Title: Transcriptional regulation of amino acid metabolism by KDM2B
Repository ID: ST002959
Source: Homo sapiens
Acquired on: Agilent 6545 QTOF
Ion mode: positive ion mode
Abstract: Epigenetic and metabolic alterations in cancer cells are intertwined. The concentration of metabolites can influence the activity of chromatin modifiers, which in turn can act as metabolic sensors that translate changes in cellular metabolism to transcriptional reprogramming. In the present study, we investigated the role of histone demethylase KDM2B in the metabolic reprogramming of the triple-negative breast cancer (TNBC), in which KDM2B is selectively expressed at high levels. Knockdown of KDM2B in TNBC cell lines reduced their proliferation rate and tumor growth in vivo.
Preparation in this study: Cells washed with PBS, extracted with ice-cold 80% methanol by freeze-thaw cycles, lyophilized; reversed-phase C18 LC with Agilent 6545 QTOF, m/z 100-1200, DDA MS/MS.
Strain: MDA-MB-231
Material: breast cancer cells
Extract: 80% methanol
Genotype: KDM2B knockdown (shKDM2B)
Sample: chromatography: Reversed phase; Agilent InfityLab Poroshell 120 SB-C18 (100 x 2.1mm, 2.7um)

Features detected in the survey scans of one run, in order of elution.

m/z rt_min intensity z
321.299 11.44 1.3e5 -
460.291 11.44 1.3e5 1
163.112 11.45 4.3e5 1
645.372 11.45 1.8e5 2
569.983 11.45 1.6e5 3
769.515 11.45 1.4e5 -
259.147 11.47 2.8e5 -
910.268 11.47 2.7e5 2
268.202 11.47 2.3e5 -
231.116 11.47 1.9e5 -
728.816 11.47 1.4e5 -
213.196 11.48 1.4e6 -
769.332 11.48 2.7e5 -
728.616 11.48 2.3e5 -
910.519 11.48 1.9e5 -
728.416 11.48 1.9e5 -
225.112 11.48 1.5e5 -
103.076 11.50 5.1e5 -
705.389 11.50 1.9e5 -
705.139 11.51 3.7e5 -
226.180 11.51 1.5e5 -
383.181 11.52 3.8e5 1
428.238 11.52 2.7e5 1
846.065 11.52 2.7e5 -
400.207 11.52 2.6e5 1
705.305 11.54 2.0e5 -
967.783 11.54 1.5e5 2
968.032 11.54 1.3e5 -
155.106 11.55 1.2e6 1
165.091 11.55 3.2e5 -
842.443 11.55 1.3e5 -
369.079 11.56 2.0e5 1
845.867 11.56 1.4e5 -
705.222 11.57 1.8e5 -
183.149 11.62 6.3e5 1
231.159 11.62 4.3e5 -
276.216 11.62 2.2e5 -
311.149 11.62 1.9e5 -
153.127 11.62 1.8e5 -
650.816 11.62 1.4e5 -
